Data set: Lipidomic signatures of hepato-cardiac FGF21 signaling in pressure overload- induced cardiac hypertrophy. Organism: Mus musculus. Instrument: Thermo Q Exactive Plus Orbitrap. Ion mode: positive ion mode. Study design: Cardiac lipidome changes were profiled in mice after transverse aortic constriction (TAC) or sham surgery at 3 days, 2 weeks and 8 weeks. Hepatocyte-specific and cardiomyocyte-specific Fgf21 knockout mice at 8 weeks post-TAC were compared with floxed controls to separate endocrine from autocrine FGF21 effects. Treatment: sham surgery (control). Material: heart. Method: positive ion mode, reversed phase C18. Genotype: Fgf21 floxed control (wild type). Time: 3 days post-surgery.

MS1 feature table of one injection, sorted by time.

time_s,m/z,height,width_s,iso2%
1001,912.8366,1.9e6,13,-
1001,1052.9564,7.1e5,11,-
1001,1066.9725,5.9e5,13,-
1001,1102.9727,3.7e5,17,-
1001,1116.9877,3.2e5,17,-
1001,1059.9126,2.2e5,15,-
1001,342.2270,1.2e5,187,-
1003,1050.9417,1.1e6,11,-
1003,1078.9707,4.0e5,22,-
1003,1092.9878,3.4e5,11,-
1005,892.8329,1.2e6,6,-
1005,866.8173,4.1e5,6,-
1005,1040.8981,4.0e5,19,-
1005,1084.9240,1.1e5,17,-
1008,565.5557,7.7e5,9,-
1008,1074.9777,3.4e5,19,-
1008,508.3483,8.5e4,135,-
1008,168.1576,7.7e4,69,-
1010,1006.9169,1.7e6,7,-
1010,1034.9461,1.0e6,11,-
1010,1048.9627,9.0e5,11,-
1010,1032.9313,6.2e5,13,-
1010,619.6030,6.0e5,7,-
1010,956.9010,5.2e5,12,-
1010,1060.9607,4.5e5,19,-
1010,380.2640,1.0e5,134,-
1010,708.5120,8.7e4,70,-
1012,1002.9407,1.9e6,9,24
1012,1026.9429,1.8e6,10,-
1012,1042.9731,1.6e6,11,25
1012,1016.9575,1.6e6,9,-
1012,1054.9734,1.3e6,9,-
1012,1068.9892,1.1e6,8,-
1012,964.8443,6.1e5,9,-
1012,963.8357,4.5e5,6,-
1012,990.8585,4.1e5,15,-
1012,1042.9133,2.4e5,16,-
1014,948.8963,1.2e6,6,-
1014,1010.9106,1.2e6,12,-
1014,1080.9871,2.0e5,20,-
1014,1095.0030,1.7e5,20,-
1016,940.8691,1.9e6,6,-
1016,1008.9298,6.4e5,15,-
1016,982.9165,5.7e5,6,-
1016,1036.9594,3.9e5,15,-
1016,1024.9621,3.8e5,10,-
1016,1050.9763,3.5e5,15,-
1016,1019.9194,3.3e5,17,-
1017,1034.9114,1.3e6,7,-
1017,1119.0054,2.3e5,9,-
1017,1104.9890,2.3e5,19,-
1017,978.8856,1.5e5,13,-
1017,1121.0191,1.2e5,7,-
1018,1050.9423,3.1e5,7,-
1018,1079.9776,2.5e5,10,-
1019,946.8805,9.8e5,7,-
1019,998.9116,5.6e5,7,-
1019,652.6719,1.4e5,165,-
1020,942.8855,1.8e6,7,25
1020,972.8959,1.3e6,7,-
1020,864.8385,1.3e6,5,-
1020,984.9324,6.3e5,7,-
1020,920.8647,4.8e5,6,-
1020,1012.9619,3.5e5,8,-
1020,1026.9787,3.4e5,9,-
1020,894.8491,2.3e5,6,-
1020,645.6188,2.0e5,6,-
1022,1018.9164,1.8e6,5,-
1022,958.9170,1.0e6,6,-
1022,932.9014,7.5e5,6,-
1022,1000.9632,6.1e5,6,-
1022,1037.9298,5.5e5,11,-
1022,619.6030,5.5e5,5,-
1022,1060.9639,4.8e5,8,-
1022,593.5872,4.3e5,8,-
1022,603.5355,8.1e4,7,-
1022,625.6442,7.4e4,123,-
1024,1034.9484,9.2e5,6,-
1024,1062.9780,5.7e5,8,-
1024,1076.9944,4.5e5,7,-
1024,647.6340,2.9e5,4,-
1024,1048.9623,1.6e5,6,-
1025,1028.9589,1.3e6,8,-
1025,1056.9894,8.6e5,8,-
1025,1071.0054,7.6e5,6,26
1025,1008.9328,6.8e5,5,-
1025,1050.9785,3.8e5,4,-
1025,991.8672,2.3e5,6,-
1026,1012.9272,1.7e6,4,-
1026,1002.9433,1.3e6,5,-
1026,1044.9897,7.5e5,5,30
1026,1054.9747,5.7e5,4,-
1026,1083.0054,3.4e5,8,-
1026,1097.0199,3.1e5,8,-
1026,965.8516,2.2e5,4,-
1026,1024.9266,1.3e5,9,-
1027,934.8806,1.7e6,5,19
1027,976.9282,5.8e5,4,-
1027,1020.9303,5.2e5,10,-
1027,1018.9744,3.6e5,4,-
